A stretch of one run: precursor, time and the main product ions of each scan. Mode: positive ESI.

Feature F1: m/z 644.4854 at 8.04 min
m/z (Th): 644.480, 642.829, 642.485, 365.137, 636.827, 637.149, 638.795, 327.762, 637.490, 638.463, 298.741, 270.224, 173.153, 637.816, 117.092, 233.172, 269.719, 545.368, 639.062, 370.271, 640.440, 437.295, 573.126, 173.078, 321.918, 247.832, 341.271, 174.157, 185.132, 379.301, 290.228
Relative intensity: 999, 336, 322, 229, 190, 153, 138, 130, 120, 111, 99, 89, 85, 83, 78, 76, 72, 68, 68, 66, 64, 62, 62, 60, 60, 58, 58, 56, 56, 56, 54

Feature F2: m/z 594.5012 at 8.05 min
m/z (Th): 577.466, 578.470, 327.201, 471.367, 177.113, 579.473, 265.167, 133.085, 383.350, 221.140, 117.092, 277.284, 178.120, 365.139, 384.362, 328.204, 146.092, 327.831, 251.278, 304.732, 329.197, 266.935, 472.370, 295.294, 422.341, 125.136, 559.435, 223.063, 266.166, 339.329, 111.119, 161.119, 165.164, 175.129, 188.128, 195.126
Relative intensity: 999, 412, 170, 164, 159, 125, 123, 118, 82, 79, 71, 69, 65, 60, 51, 49, 41, 41, 39, 39, 39, 38, 38, 36, 36, 35, 35, 33, 33, 33, 32, 32, 32, 32, 32, 32

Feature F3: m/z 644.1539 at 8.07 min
m/z (Th): 642.488, 644.146, 636.817, 637.153, 639.130, 173.155, 233.175, 637.481, 115.112, 175.131, 272.197, 292.216, 301.216, 313.198, 637.809, 235.178, 365.138, 638.795, 269.721, 640.818, 333.170, 487.312, 640.440, 387.272, 595.437, 639.414, 119.099, 445.281
Relative intensity: 999, 856, 520, 327, 296, 251, 246, 228, 211, 197, 188, 188, 188, 170, 170, 161, 161, 157, 152, 148, 139, 130, 130, 125, 125, 125, 121, 121

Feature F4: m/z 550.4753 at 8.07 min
m/z (Th): 533.441, 471.365, 283.178, 550.468, 534.445, 472.369, 177.113, 450.386, 133.086, 383.351, 467.423, 339.332, 124.085, 239.149, 320.212, 480.986, 125.134, 465.324, 532.654, 183.211, 231.201, 277.922, 338.314, 417.254, 97.103, 111.117, 123.113, 451.389, 508.549, 509.361, 360.883, 395.224, 468.407, 473.372, 527.992, 182.201
Relative intensity: 999, 881, 443, 431, 393, 298, 278, 178, 173, 160, 88, 68, 65, 63, 63, 60, 58, 58, 58, 55, 55, 55, 55, 55, 53, 53, 53, 53, 53, 53, 50, 50, 50, 50, 50, 48

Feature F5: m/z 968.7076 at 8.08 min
m/z (Th): 964.750, 965.744, 173.152, 573.310, 175.153, 402.255, 966.750, 115.115, 174.156, 807.538, 842.508, 332.060, 395.355, 409.219, 961.242, 107.968, 231.198, 735.480, 861.846, 966.594, 465.343, 965.161, 921.983, 967.155, 232.197, 963.726
Relative intensity: 999, 749, 541, 333, 319, 319, 319, 305, 305, 291, 291, 278, 278, 278, 278, 264, 264, 264, 264, 264, 250, 236, 222, 222, 208, 180

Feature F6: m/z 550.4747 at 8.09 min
m/z (Th): 533.443, 534.446, 471.366, 283.176, 133.084, 339.328, 489.408, 472.374, 195.126, 535.443, 473.371, 536.444, 117.095, 450.378, 97.029, 179.136, 226.955, 233.210, 402.363, 418.921, 527.992, 221.117, 284.173, 96.087, 116.081, 139.111, 167.176, 199.135, 239.159, 267.208, 410.310, 469.425, 229.006, 282.915, 471.676, 221.141
Relative intensity: 999, 535, 351, 231, 177, 133, 131, 111, 72, 70, 65, 65, 63, 63, 55, 55, 52, 52, 52, 52, 52, 50, 50, 48, 46, 46, 46, 46, 46, 46, 46, 46, 44, 44, 44, 41

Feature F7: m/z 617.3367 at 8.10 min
m/z (Th): 617.333, 497.379, 538.469, 221.073, 309.276, 239.092, 537.438, 177.116, 278.140, 320.180, 135.003, 142.943, 157.107, 414.210, 205.104, 282.825, 295.157, 567.378, 227.198, 285.147, 306.958, 377.256, 243.118, 539.465, 338.122, 361.283, 405.292, 537.362
Relative intensity: 999, 211, 171, 150, 130, 114, 110, 102, 97, 97, 93, 89, 89, 85, 81, 81, 81, 81, 77, 77, 77, 77, 65, 65, 61, 61, 61, 57

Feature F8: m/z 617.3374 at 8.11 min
m/z (Th): 617.329, 538.468, 537.431, 498.398, 497.376, 574.884, 572.926, 107.972, 142.941, 201.056, 217.141, 327.221, 572.408, 160.947, 309.128, 264.165, 265.100, 337.111, 435.210, 563.944, 425.317, 534.151, 563.900, 615.424, 365.135, 538.383, 539.471
Relative intensity: 999, 219, 114, 97, 94, 94, 87, 83, 83, 76, 76, 76, 76, 73, 73, 69, 69, 69, 69, 69, 66, 66, 66, 66, 55, 55, 49

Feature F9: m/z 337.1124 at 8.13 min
m/z (Th): 335.085
Relative intensity: 999

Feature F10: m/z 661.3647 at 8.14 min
m/z (Th): 661.356, 541.408, 337.102, 265.100, 581.399, 326.181, 542.410, 582.493, 105.036, 243.175, 195.060, 409.336, 365.140, 195.146, 222.078, 283.102, 333.202, 651.481, 243.121, 364.161, 610.912, 658.617, 169.197, 237.071, 592.802, 659.478, 583.493, 239.082, 451.117, 659.614, 469.340, 507.400, 543.402
Relative intensity: 999, 225, 139, 70, 70, 68, 66, 66, 64, 64, 57, 54, 52, 50, 50, 50, 50, 48, 45, 45, 45, 45, 43, 43, 43, 43, 41, 36, 36, 36, 34, 34, 32

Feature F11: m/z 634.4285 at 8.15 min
m/z (Th): 554.463, 173.153, 175.132, 233.174, 117.093, 555.463, 559.418, 231.195, 115.112, 538.441, 537.435, 203.167, 174.157, 185.130, 289.239, 347.281, 343.323, 480.380, 298.744, 215.141, 556.465, 189.146, 429.285, 349.260, 310.309, 327.756, 405.318, 291.216, 299.247, 559.029, 199.171, 176.137, 232.188, 272.194, 296.237, 444.354
Relative intensity: 999, 612, 317, 311, 302, 232, 230, 199, 172, 163, 156, 139, 116, 114, 112, 105, 98, 96, 89, 80, 76, 74, 74, 72, 69, 69, 67, 65, 63, 63, 60, 58, 58, 58, 58, 58

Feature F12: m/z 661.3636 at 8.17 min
m/z (Th): 661.356, 541.408, 659.609, 582.491, 239.086, 177.114, 542.415, 557.412, 581.401, 337.105, 651.474, 538.380, 371.232, 334.946, 142.941, 151.033, 221.143, 658.952, 167.094, 545.360, 343.320, 583.485, 134.089, 311.155, 338.109, 653.449, 243.163, 269.256, 453.266, 193.046, 195.148, 213.038, 283.117, 305.844, 543.415, 596.293
Relative intensity: 999, 145, 47, 46, 42, 39, 39, 39, 39, 34, 32, 30, 29, 28, 25, 24, 24, 24, 23, 23, 23, 23, 22, 22, 22, 22, 21, 21, 21, 20, 20, 20, 20, 20, 20, 20

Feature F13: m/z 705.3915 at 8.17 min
m/z (Th): 705.383, 585.433, 586.438, 365.136, 366.141, 409.329, 265.106, 541.412, 604.464, 199.123, 283.115, 587.435, 685.544, 309.126, 163.075, 702.535, 263.235, 375.201, 195.066, 222.099, 237.075, 420.986, 458.074, 126.072, 221.078, 449.321, 601.423, 265.145, 371.175, 536.777, 379.313, 625.500, 626.500, 694.988, 147.113, 211.098
Relative intensity: 999, 316, 243, 211, 80, 69, 62, 56, 54, 52, 52, 51, 51, 49, 47, 47, 45, 45, 43, 43, 43, 43, 43, 41, 41, 41, 41, 39, 39, 39, 37, 37, 37, 37, 36, 36

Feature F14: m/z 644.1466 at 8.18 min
m/z (Th): 644.141, 642.493, 636.810, 173.154, 117.093, 638.798, 637.146, 560.418, 638.467, 301.216, 639.462, 115.111, 174.156, 637.484, 233.174, 298.739, 377.205, 640.812, 540.750, 561.424, 269.718, 309.213, 360.289, 374.334, 417.973, 389.258, 594.430, 637.535, 641.109
Relative intensity: 999, 685, 466, 446, 327, 283, 233, 199, 172, 169, 145, 138, 138, 135, 132, 128, 121, 118, 108, 105, 98, 98, 98, 98, 98, 94, 94, 91, 91

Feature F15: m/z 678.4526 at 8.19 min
m/z (Th): 598.490, 599.494, 365.135, 337.103, 338.105, 366.142, 581.466, 600.488, 582.464, 603.443, 663.448, 673.495, 261.204, 166.981, 192.930, 344.308, 540.289, 581.573, 648.111, 147.104, 411.313, 511.711, 537.413, 673.010, 675.297, 360.928, 371.221, 432.035, 443.872, 674.925, 349.072, 365.199, 366.178, 555.759, 587.808, 595.788
Relative intensity: 999, 502, 485, 187, 149, 137, 135, 98, 86, 82, 65, 58, 55, 53, 53, 53, 53, 53, 53, 50, 50, 50, 50, 50, 50, 48, 48, 48, 48, 48, 46, 46, 46, 46, 46, 46

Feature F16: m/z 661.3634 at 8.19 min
m/z (Th): 661.357, 337.103, 541.407, 239.088, 542.414, 581.442, 287.150, 283.126, 582.466, 493.340, 383.748, 583.497, 188.098, 543.403, 125.103, 133.088, 124.996, 198.910, 581.460, 651.466, 251.041, 430.293, 454.240, 528.303, 221.142, 427.292, 653.508, 131.013, 651.507, 659.490, 102.061, 107.966, 215.165, 277.245, 302.211, 309.275
Relative intensity: 999, 153, 153, 135, 119, 106, 100, 97, 97, 94, 85, 81, 78, 78, 75, 75, 72, 72, 72, 72, 69, 69, 69, 69, 66, 66, 66, 63, 63, 63, 60, 60, 60, 60, 60, 60

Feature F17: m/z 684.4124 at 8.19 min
m/z (Th): 603.444, 604.449, 559.416, 338.112, 367.134, 668.518, 366.139, 606.458, 197.226, 243.154, 333.183, 365.135, 599.499, 655.227, 108.084, 214.011, 424.813, 389.243, 552.399, 560.456, 483.356, 603.237, 682.542, 601.484, 605.453
Relative intensity: 999, 585, 171, 150, 116, 113, 99, 82, 79, 79, 79, 79, 79, 75, 68, 68, 68, 65, 65, 65, 55, 55, 55, 51, 51

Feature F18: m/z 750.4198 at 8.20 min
m/z (Th): 750.415, 629.463, 630.461, 173.152, 239.088, 347.279, 269.725, 283.107, 631.456, 309.126, 231.199, 449.324, 670.502, 485.340, 287.151, 289.234, 161.091, 272.202, 327.132, 327.763, 703.548, 744.007, 233.167, 270.723, 273.110, 642.727, 743.059, 748.654, 243.174, 375.199, 199.090, 261.110, 299.235, 320.746, 388.251, 645.445
Relative intensity: 999, 933, 348, 198, 195, 120, 117, 114, 111, 99, 93, 93, 87, 84, 78, 75, 72, 72, 72, 72, 72, 72, 69, 69, 69, 69, 69, 69, 66, 66, 63, 63, 63, 63, 63, 63

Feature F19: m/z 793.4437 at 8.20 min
m/z (Th): 793.435, 673.482, 674.486, 692.499, 693.500, 791.536, 283.111, 227.201, 691.497, 675.493, 707.389, 714.573, 790.995, 694.499, 705.390, 174.055, 416.065, 674.218, 125.059, 204.151, 272.820, 311.299, 371.163, 404.195, 480.334, 665.444, 717.315, 405.286, 443.139, 525.839, 552.861, 699.556, 766.452, 783.465, 142.943, 195.051
Relative intensity: 999, 286, 106, 81, 57, 40, 33, 30, 30, 28, 28, 27, 26, 25, 25, 24, 23, 23, 22, 22, 21, 19, 19, 19, 19, 19, 19, 18, 18, 18, 18, 18, 18, 18, 17, 17

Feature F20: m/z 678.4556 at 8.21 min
m/z (Th): 598.486, 365.136, 337.104, 599.491, 581.464, 366.137, 603.441, 600.502, 291.707, 664.473, 367.145, 439.430, 663.448, 673.020, 191.189, 233.182, 553.699, 600.300, 175.130, 320.899, 327.079, 496.277, 343.325, 379.309, 124.996, 309.275, 310.920, 338.106, 339.122, 544.910, 638.464, 664.619, 383.145, 265.161
Relative intensity: 999, 484, 350, 328, 175, 156, 124, 102, 83, 83, 76, 76, 73, 73, 70, 70, 70, 70, 67, 67, 67, 67, 64, 64, 60, 60, 60, 60, 60, 60, 60, 60, 57, 48

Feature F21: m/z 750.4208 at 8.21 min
m/z (Th): 750.414, 629.460, 630.463, 231.196, 585.432, 233.176, 173.156, 631.468, 371.252, 184.076, 283.119, 365.138, 142.939, 648.471, 586.443, 670.512, 195.060, 185.132, 221.087, 223.010, 476.689, 579.752, 270.236, 541.410, 628.870, 649.476, 125.063, 212.971, 214.152, 295.088, 736.629, 205.939, 239.087, 300.244, 325.245, 707.165
Relative intensity: 999, 740, 237, 122, 122, 108, 98, 98, 96, 86, 84, 72, 69, 69, 67, 67, 62, 60, 60, 60, 60, 60, 58, 58, 58, 58, 55, 55, 55, 55, 55, 53, 53, 53, 53, 53

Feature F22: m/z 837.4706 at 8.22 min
m/z (Th): 837.461, 717.508, 736.534, 718.519, 750.406, 735.525, 757.568, 749.412, 651.538, 737.520, 835.532, 630.462, 262.130, 714.577, 738.525, 835.595, 354.161, 834.585, 719.524, 223.066, 149.022, 163.081, 199.171, 239.084, 337.109, 265.165, 835.085, 183.095, 610.411, 649.528, 231.071, 244.131, 518.945, 716.415, 718.668, 735.695
Relative intensity: 999, 361, 136, 122, 119, 113, 99, 94, 62, 62, 60, 57, 55, 53, 51, 51, 50, 48, 46, 44, 42, 42, 41, 41, 41, 39, 39, 37, 37, 37, 35, 35, 35, 35, 35, 35

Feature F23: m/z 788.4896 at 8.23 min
m/z (Th): 691.496, 692.502, 673.485, 693.507, 674.481, 601.522, 602.523, 227.199, 585.442, 184.076, 308.908, 687.549, 785.553, 365.142, 700.734, 707.482, 781.963, 173.020, 462.339, 625.331, 783.509, 511.953, 696.425, 783.000, 785.630, 133.085, 191.175, 233.176, 257.002, 504.308, 618.518, 688.534, 689.533, 705.367, 689.473, 694.518
Relative intensity: 999, 465, 178, 176, 119, 87, 87, 69, 65, 59, 51, 49, 49, 47, 45, 45, 45, 44, 44, 44, 42, 40, 40, 40, 40, 38, 38, 38, 38, 38, 38, 38, 38, 34, 32, 32

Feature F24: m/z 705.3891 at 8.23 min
m/z (Th): 705.383, 365.134, 586.435, 585.436, 415.248, 625.485, 131.069, 366.140, 299.304, 368.915, 447.286, 609.959, 627.493, 209.026, 267.234, 281.245, 283.187, 467.346, 111.117, 115.077, 209.049, 273.182, 283.259, 505.359, 239.085, 439.199, 367.152, 383.139, 400.116, 450.325, 663.442, 701.543, 605.464, 601.436
Relative intensity: 999, 493, 156, 143, 120, 107, 97, 97, 87, 83, 77, 77, 77, 73, 73, 73, 73, 73, 70, 70, 70, 70, 70, 70, 67, 67, 63, 63, 63, 63, 63, 63, 60, 50

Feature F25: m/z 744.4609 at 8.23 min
m/z (Th): 647.470, 648.471, 629.461, 663.442, 649.482, 173.156, 239.078, 231.195, 405.303, 117.090, 115.109, 413.275, 612.456, 177.103, 365.123, 231.165, 274.188, 278.714, 473.141, 243.181, 337.093, 343.320, 426.310, 643.540, 650.485, 227.132, 261.110, 272.200, 347.276, 427.308, 503.308, 541.407, 741.228, 298.745, 603.449, 742.614
Relative intensity: 999, 471, 254, 176, 113, 101, 92, 75, 75, 72, 66, 66, 66, 64, 64, 61, 61, 61, 61, 58, 58, 58, 58, 58, 58, 55, 55, 55, 55, 55, 55, 55, 55, 52, 49, 49

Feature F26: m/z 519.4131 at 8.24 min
m/z (Th): 510.890, 511.397, 117.092, 298.741, 173.152, 511.894, 513.369, 513.868, 175.129, 269.711, 472.810, 272.715, 327.753, 194.156, 233.175, 503.179, 115.114, 214.157, 330.237, 467.308, 517.832, 231.191, 270.221, 272.198, 289.237, 301.220, 357.773, 514.365, 178.880, 185.129, 385.799, 429.273, 502.885, 282.290
Relative intensity: 999, 453, 438, 364, 354, 335, 271, 261, 256, 182, 177, 157, 143, 133, 128, 128, 123, 123, 123, 123, 123, 118, 118, 118, 118, 118, 118, 118, 113, 113, 113, 113, 108, 103

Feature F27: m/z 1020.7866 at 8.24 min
m/z (Th): 1020.776, 231.195, 793.426, 217.179, 587.948, 279.092, 233.204, 927.606, 173.153, 696.127, 540.783, 655.303, 840.391, 232.190, 296.193, 678.654, 758.705, 912.610, 289.245, 882.499, 1018.695, 837.470, 1018.889, 1003.742, 1005.785, 1000.047
Relative intensity: 999, 80, 77, 74, 74, 71, 68, 68, 65, 62, 59, 59, 59, 56, 56, 56, 56, 56, 53, 53, 53, 50, 50, 47, 41, 39

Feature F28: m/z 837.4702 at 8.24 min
m/z (Th): 837.461, 717.516, 718.513, 736.523, 750.427, 737.535, 749.402, 735.518, 649.524, 737.584, 214.151, 107.966, 739.526, 267.205, 133.984, 97.060, 489.334, 250.223, 495.236, 735.569, 537.354, 622.837, 650.518, 210.097, 673.475, 708.921, 166.098, 239.088, 277.924, 454.155, 655.995, 738.557, 835.601, 473.113, 751.401, 835.585
Relative intensity: 999, 217, 179, 159, 80, 65, 63, 61, 53, 48, 46, 43, 43, 41, 40, 38, 38, 36, 36, 36, 35, 35, 35, 33, 33, 33, 31, 31, 31, 31, 31, 30, 28, 25, 25, 25

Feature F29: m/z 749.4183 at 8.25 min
m/z (Th): 749.410, 629.461, 630.464, 173.153, 669.513, 277.225, 221.143, 747.647, 134.087, 214.157, 271.997, 328.263, 743.559, 185.132, 336.761, 414.833, 612.353, 689.841, 97.105, 184.077, 186.117, 290.232, 300.234, 378.287, 142.935, 223.158, 308.209, 330.233, 540.413, 648.476, 259.094, 343.309, 344.319, 662.606, 193.052, 231.198
Relative intensity: 999, 318, 145, 126, 73, 53, 49, 49, 47, 47, 47, 47, 47, 45, 45, 45, 45, 45, 43, 43, 43, 43, 43, 43, 41, 41, 41, 41, 41, 41, 40, 40, 40, 40, 38, 38

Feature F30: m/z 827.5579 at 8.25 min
m/z (Th): 730.571, 735.526, 731.578, 736.517, 732.570, 133.085, 799.934, 585.419, 173.159, 354.722, 540.423, 257.085, 726.369, 95.086, 309.187, 400.367, 485.296, 712.605, 713.539, 707.467, 233.179, 825.978
Relative intensity: 999, 694, 518, 133, 119, 97, 86, 83, 75, 75, 75, 72, 72, 68, 68, 68, 68, 68, 68, 65, 57, 57

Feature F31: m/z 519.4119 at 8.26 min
m/z (Th): 510.894, 519.407, 511.392, 513.869, 511.896, 173.155, 513.369, 269.719, 214.153, 115.112, 231.194, 174.156, 514.375, 385.806, 289.233, 233.172, 117.092, 232.191, 272.194, 405.317, 407.296, 327.761, 290.237, 298.745, 243.176, 302.712, 299.748, 478.831
Relative intensity: 999, 455, 361, 235, 198, 193, 178, 121, 118, 104, 104, 74, 72, 67, 65, 62, 59, 59, 59, 59, 54, 49, 44, 44, 42, 42, 40, 40

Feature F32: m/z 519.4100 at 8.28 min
m/z (Th): 510.892, 511.394, 519.405, 513.373, 513.872, 173.154, 231.195, 511.892, 117.091, 115.111, 175.134, 298.740, 269.718, 514.370, 243.180, 272.204, 233.173, 214.155, 270.221, 301.218, 174.155, 405.324, 299.244, 387.279, 241.206, 289.238, 424.313, 513.284, 512.392
Relative intensity: 999, 617, 495, 321, 291, 193, 167, 141, 137, 128, 119, 105, 100, 100, 85, 78, 72, 68, 63, 63, 59, 56, 55, 53, 46, 46, 46, 44, 42

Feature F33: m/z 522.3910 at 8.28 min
m/z (Th): 522.387, 513.368, 510.890, 519.905, 519.405, 511.394, 173.154, 513.869, 520.399, 511.899, 231.195, 514.370, 234.171, 115.110, 512.396, 214.155, 301.221, 272.195, 291.219, 176.140, 117.091, 174.159, 369.262, 175.133, 516.904
Relative intensity: 999, 553, 460, 425, 416, 393, 281, 261, 208, 190, 167, 123, 117, 112, 105, 103, 103, 101, 101, 94, 89, 87, 87, 80, 66

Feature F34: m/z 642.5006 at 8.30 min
m/z (Th): 636.820, 173.153, 637.147, 639.139, 637.484, 175.130, 638.793, 115.112, 117.092, 174.162, 272.193, 638.460, 231.195, 640.802, 232.185, 269.725, 233.173, 414.822, 327.755, 255.158, 638.144, 311.232, 365.136, 369.260, 289.230, 483.360, 640.616, 419.995
Relative intensity: 999, 880, 716, 671, 664, 582, 567, 537, 477, 455, 440, 440, 433, 425, 380, 380, 373, 365, 313, 298, 276, 268, 268, 268, 253, 246, 246, 239

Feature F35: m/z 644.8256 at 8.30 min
m/z (Th): 642.489, 642.830, 636.809, 643.161, 175.133, 638.807, 233.174, 637.158, 638.478, 117.092, 639.145, 637.825, 115.112, 232.193, 231.193, 359.954, 173.154, 639.468, 637.496, 291.216, 251.186, 405.315, 640.455, 486.352
Relative intensity: 999, 868, 437, 426, 389, 357, 320, 306, 277, 195, 195, 184, 168, 139, 133, 133, 130, 125, 109, 107, 104, 99, 99, 93

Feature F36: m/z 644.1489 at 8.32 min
m/z (Th): 644.143, 642.490, 636.813, 637.150, 638.798, 117.090, 637.480, 173.152, 272.197, 637.836, 233.177, 638.464, 639.141, 115.114, 174.158, 328.260, 231.198, 429.284, 621.418, 642.581, 408.274, 636.993, 214.155, 298.736, 289.240, 356.784, 369.262, 175.133, 347.272
Relative intensity: 999, 554, 331, 236, 203, 185, 179, 177, 171, 165, 146, 138, 122, 116, 114, 112, 110, 95, 95, 89, 87, 85, 79, 77, 75, 71, 71, 69, 69

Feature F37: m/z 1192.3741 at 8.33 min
m/z (Th): 579.166, 105.033, 335.090, 580.168, 1192.365, 231.063, 581.168, 336.092, 106.037, 109.027, 375.090, 457.130, 458.131, 253.048, 582.173, 353.101, 249.051
Relative intensity: 999, 843, 340, 231, 150, 146, 105, 66, 63, 51, 35, 26, 25, 25, 24, 23, 22

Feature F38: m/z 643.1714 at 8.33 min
m/z (Th): 173.155, 637.819, 638.470, 636.817, 117.091, 637.486, 638.803, 387.273, 115.112, 639.134, 637.150, 175.132, 641.449, 233.174, 639.467, 243.177, 639.794, 340.937, 291.222, 185.137, 321.255, 269.720, 308.250, 641.626, 289.233, 301.214, 524.358, 568.429
Relative intensity: 999, 444, 439, 435, 388, 388, 388, 365, 347, 342, 314, 287, 282, 263, 263, 240, 222, 217, 194, 190, 190, 180, 180, 176, 171, 171, 171, 162

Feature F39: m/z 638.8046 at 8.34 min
m/z (Th): 636.812, 117.089, 173.153, 233.175, 298.738, 175.132, 638.799, 637.146, 327.763, 579.170, 115.114, 231.194, 269.719, 385.812, 302.232, 270.724, 598.472, 311.224, 464.351, 349.255, 359.944, 372.367, 251.184, 299.246, 414.826, 388.291, 340.952, 521.099, 243.172, 463.357, 602.924, 486.337, 279.222, 480.393, 556.087, 325.230
Relative intensity: 999, 633, 394, 330, 310, 299, 275, 267, 263, 259, 255, 227, 215, 211, 187, 179, 175, 167, 167, 163, 163, 163, 143, 139, 139, 135, 131, 131, 127, 123, 119, 115, 111, 111, 111, 107

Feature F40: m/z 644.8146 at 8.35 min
m/z (Th): 642.827, 644.812, 642.490, 637.152, 643.164, 637.483, 638.466, 636.817, 173.153, 269.720, 639.135, 117.091, 640.125, 233.174, 327.762, 637.820, 272.196, 298.737, 231.199, 115.112, 321.253, 328.271, 638.798, 116.118, 174.162, 270.219, 641.107, 289.239, 429.282, 405.321, 639.478, 639.810, 322.904, 243.180, 291.213, 299.743
Relative intensity: 999, 741, 711, 587, 368, 311, 271, 224, 169, 145, 130, 123, 121, 113, 107, 101, 95, 92, 91, 87, 86, 86, 86, 84, 74, 73, 73, 69, 69, 65, 64, 64, 60, 58, 58, 55

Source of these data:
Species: Homo sapiens
Mass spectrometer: maXis
Material: skin swab
Dataset: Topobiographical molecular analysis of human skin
